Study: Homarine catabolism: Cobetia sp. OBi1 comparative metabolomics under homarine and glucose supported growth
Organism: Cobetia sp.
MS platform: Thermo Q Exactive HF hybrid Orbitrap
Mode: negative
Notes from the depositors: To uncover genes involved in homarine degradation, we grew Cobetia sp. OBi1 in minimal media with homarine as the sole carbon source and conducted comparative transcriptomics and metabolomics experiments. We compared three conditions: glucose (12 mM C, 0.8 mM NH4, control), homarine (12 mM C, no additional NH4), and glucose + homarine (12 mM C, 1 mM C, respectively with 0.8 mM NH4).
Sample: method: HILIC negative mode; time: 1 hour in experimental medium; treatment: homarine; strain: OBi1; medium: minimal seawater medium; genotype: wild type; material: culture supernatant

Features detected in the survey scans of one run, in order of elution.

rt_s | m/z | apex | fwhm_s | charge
5 | 121.029 | 3.5e5 | 7 | -
5 | 115.039 | 2.7e5 | 5 | -
5 | 71.013 | 2.4e5 | 9 | -
5 | 99.008 | 1.7e5 | 8 | -
5 | 129.055 | 1.6e5 | 9 | -
6 | 112.998 | 4.0e5 | 16 | -
6 | 110.035 | 3.7e5 | 4 | -
6 | 72.008 | 2.7e5 | 17 | -
6 | 74.024 | 2.6e5 | 3 | -
6 | 101.023 | 2.6e5 | 5 | -
6 | 65.997 | 2.5e5 | 3 | -
6 | 96.008 | 2.1e5 | 15 | -
6 | 85.040 | 1.8e5 | 6 | -
6 | 87.019 | 1.7e5 | 5 | -
6 | 69.008 | 1.7e5 | 5 | -
6 | 198.023 | 1.4e5 | 7 | -
6 | 227.058 | 1.3e5 | 10 | -
6 | 161.913 | 1.3e5 | 14 | -
6 | 89.023 | 1.2e5 | 16 | -
6 | 137.024 | 8.1e4 | 8 | -
7 | 212.873 | 2.3e5 | 7 | -
7 | 211.282 | 2.1e5 | 17 | -
8 | 215.010 | 2.9e5 | 35 | -
8 | 148.112 | 1.7e5 | 15 | -
8 | 134.894 | 1.5e5 | 11 | -
8 | 157.012 | 1.0e5 | 20 | -
9 | 117.018 | 3.2e5 | 19 | -
9 | 211.946 | 2.9e5 | 4 | -
9 | 128.035 | 1.4e5 | 7 | -
9 | 112.985 | 1.3e5 | 9 | -
10 | 322.070 | 2.0e5 | 11 | -
10 | 93.017 | 9.8e4 | 13 | -
10 | 123.438 | 7.8e4 | 18 | -
11 | 227.763 | 1.3e5 | 7 | -
11 | 139.937 | 1.1e5 | 34 | -
12 | 61.001 | 3.4e5 | 12 | -
12 | 92.050 | 2.5e5 | 23 | -
12 | 101.060 | 2.4e5 | 21 | -
12 | 125.035 | 9.6e4 | 11 | -
13 | 91.021 | 2.9e5 | 28 | -
13 | 166.050 | 1.1e5 | 39 | -
14 | 113.035 | 2.9e5 | 72 | -
14 | 61.027 | 8.5e4 | 27 | -
14 | 87.019 | 7.9e4 | 34 | -
15 | 74.993 | 1.7e5 | 25 | -
15 | 283.630 | 9.5e4 | 73 | -
15 | 250.145 | 2.4e5 | 38 | -
15 | 114.935 | 8.8e4 | 60 | -
17 | 105.045 | 4.0e5 | 4 | -
17 | 136.051 | 3.8e5 | 4 | -
17 | 111.055 | 3.8e5 | 8 | -
17 | 123.055 | 3.7e5 | 4 | -
17 | 121.051 | 3.6e5 | 6 | -
17 | 163.062 | 3.3e5 | 6 | -
17 | 134.035 | 3.1e5 | 4 | -
17 | 130.040 | 2.9e5 | 3 | -
17 | 82.029 | 2.8e5 | 5 | -
17 | 133.051 | 2.5e5 | 7 | -
17 | 186.078 | 2.5e5 | 5 | -
17 | 148.051 | 2.4e5 | 10 | -
17 | 150.067 | 2.4e5 | 7 | -
17 | 67.029 | 2.0e5 | 15 | -
17 | 97.040 | 1.8e5 | 8 | -
17 | 108.056 | 1.4e5 | 10 | -
17 | 253.087 | 6.1e4 | 11 | -
18 | 100.039 | 1.6e5 | 36 | -
18 | 337.331 | 9.5e4 | 18 | -
19 | 337.017 | 7.1e4 | 13 | -
19 | 116.934 | 5.3e4 | 8 | -
20 | 61.017 | 1.8e5 | 12 | -
20 | 90.970 | 7.7e4 | 36 | -
21 | 99.925 | 7.5e4 | 34 | -
23 | 61.036 | 8.5e4 | 30 | -
23 | 258.921 | 5.9e4 | 7 | -
23 | 94.992 | 9.1e4 | 13 | -
25 | 65.013 | 3.1e5 | 4 | -
25 | 92.024 | 2.5e5 | 4 | -
25 | 137.035 | 8.8e4 | 15 | -
25 | 96.056 | 8.1e4 | 8 | -
25 | 151.039 | 6.0e4 | 8 | -
25 | 146.097 | 5.2e4 | 8 | -
26 | 168.050 | 8.4e4 | 69 | -
26 | 227.743 | 7.5e4 | 10 | -
26 | 123.439 | 4.9e4 | 23 | -
27 | 275.048 | 5.9e4 | 11 | -
29 | 259.074 | 3.5e5 | 83 | -
30 | 212.132 | 1.1e5 | 7 | -
30 | 136.948 | 6.1e4 | 7 | -
31 | 61.027 | 7.3e4 | 34 | -
31 | 215.083 | 6.0e4 | 10 | -
32 | 80.011 | 1.1e5 | 63 | -
32 | 474.288 | 6.7e4 | 6 | -
32 | 358.132 | 6.7e4 | 9 | -
33 | 227.736 | 9.4e4 | 7 | -
33 | 165.040 | 5.7e4 | 5 | -
34 | 195.906 | 1.1e5 | 63 | -
34 | 95.975 | 9.4e4 | 29 | -
34 | 292.192 | 8.4e4 | 73 | -
34 | 241.218 | 5.3e4 | 32 | -
35 | 145.051 | 2.0e5 | 8 | -
35 | 272.884 | 2.0e5 | 45 | -
35 | 124.051 | 8.8e4 | 6 | -
36 | 132.056 | 2.1e5 | 7 | -
37 | 65.997 | 1.1e5 | 6 | -
37 | 337.018 | 5.4e4 | 12 | -
38 | 448.180 | 8.2e4 | 69 | -
38 | 238.128 | 5.9e4 | 9 | -
38 | 61.011 | 5.4e4 | 8 | -
39 | 227.731 | 7.9e4 | 7 | -
39 | 229.062 | 6.0e4 | 26 | -
40 | 239.140 | 1.4e5 | 32 | -
40 | 172.007 | 4.8e4 | 7 | -
40 | 61.001 | 3.3e5 | 51 | -
41 | 111.937 | 8.0e4 | 33 | -
41 | 298.157 | 4.9e4 | 11 | -
42 | 227.726 | 7.8e4 | 6 | -
42 | 277.072 | 5.9e4 | 22 | -
42 | 215.083 | 4.8e4 | 7 | -
43 | 86.024 | 3.8e5 | 56 | -
43 | 235.122 | 3.0e5 | 109 | -
43 | 136.051 | 2.1e5 | 7 | -
43 | 134.035 | 2.0e5 | 5 | -
43 | 337.907 | 7.9e4 | 24 | -
43 | 143.071 | 5.7e4 | 14 | -
43 | 137.035 | 5.2e4 | 9 | -
43 | 336.900 | 5.0e4 | 8 | -
44 | 164.035 | 7.3e4 | 39 | -
44 | 253.087 | 7.0e4 | 45 | -
44 | 151.039 | 5.9e4 | 24 | -
44 | 99.044 | 5.0e4 | 24 | -
45 | 132.056 | 3.7e5 | 6 | -
45 | 65.013 | 2.9e5 | 7 | -
45 | 92.024 | 2.7e5 | 6 | -
45 | 68.013 | 2.6e5 | 6 | -
45 | 111.055 | 2.2e5 | 7 | -
45 | 105.045 | 2.0e5 | 7 | -
45 | 147.067 | 1.5e5 | 7 | -
45 | 148.051 | 1.4e5 | 6 | -
45 | 124.051 | 1.4e5 | 7 | -
45 | 171.067 | 1.3e5 | 13 | -
45 | 112.985 | 6.4e4 | 25 | -
45 | 227.722 | 6.4e4 | 11 | -
45 | 84.044 | 4.9e4 | 7 | -
46 | 265.158 | 7.3e4 | 28 | -
47 | 169.098 | 1.1e5 | 45 | -
47 | 221.155 | 1.1e5 | 41 | -
47 | 129.055 | 8.6e4 | 56 | -
47 | 239.096 | 8.1e4 | 40 | -
47 | 185.154 | 7.2e4 | 11 | -
47 | 94.992 | 4.9e4 | 9 | -
48 | 227.058 | 7.3e4 | 39 | -
49 | 474.288 | 6.2e4 | 21 | -
51 | 227.719 | 8.6e4 | 7 | -
52 | 136.948 | 7.0e4 | 23 | -
52 | 310.903 | 4.8e4 | 9 | -
53 | 299.067 | 7.6e4 | 39 | -
53 | 63.991 | 5.9e4 | 9 | -
53 | 133.991 | 5.1e4 | 19 | -
54 | 61.017 | 2.0e5 | 9 | -
54 | 132.056 | 4.0e5 | 4 | -
54 | 91.029 | 4.0e5 | 4 | -
54 | 145.051 | 3.8e5 | 5 | -
54 | 120.056 | 2.6e5 | 4 | -
54 | 82.029 | 2.4e5 | 4 | -
54 | 163.062 | 2.0e5 | 4 | -
54 | 148.051 | 2.0e5 | 7 | -
54 | 105.045 | 2.0e5 | 8 | -
54 | 134.035 | 1.6e5 | 9 | -
54 | 130.040 | 1.4e5 | 9 | -
54 | 118.040 | 9.4e4 | 8 | -
54 | 96.056 | 8.1e4 | 19 | -
54 | 188.093 | 7.7e4 | 13 | -
54 | 258.922 | 7.4e4 | 42 | -
55 | 248.582 | 7.2e4 | 12 | -
55 | 149.060 | 7.0e4 | 30 | -
57 | 227.715 | 7.8e4 | 6 | -
58 | 340.204 | 7.7e4 | 47 | -
59 | 210.060 | 3.7e5 | 25 | -
59 | 173.957 | 1.2e5 | 44 | -
59 | 174.954 | 9.9e4 | 52 | -
59 | 157.012 | 9.7e4 | 5 | -
59 | 68.024 | 7.3e4 | 8 | -
59 | 275.048 | 6.3e4 | 21 | -
60 | 227.711 | 9.0e4 | 7 | -
60 | 238.089 | 6.4e4 | 44 | -
61 | 208.934 | 8.4e4 | 38 | -
61 | 212.132 | 7.9e4 | 15 | -
61 | 238.128 | 6.8e4 | 20 | -
61 | 310.903 | 6.4e4 | 6 | -
61 | 298.157 | 6.2e4 | 7 | -
61 | 215.083 | 5.5e4 | 13 | -
62 | 61.001 | 2.2e5 | 7 | -
62 | 64.000 | 1.5e5 | 61 | -
62 | 212.018 | 1.1e5 | 16 | -
62 | 161.045 | 6.9e4 | 11 | -
63 | 249.977 | 2.2e5 | 120 | -
63 | 67.029 | 5.5e4 | 7 | -
63 | 241.073 | 5.5e4 | 9 | -
64 | 475.191 | 1.3e5 | 53 | -
64 | 412.059 | 9.2e4 | 34 | -
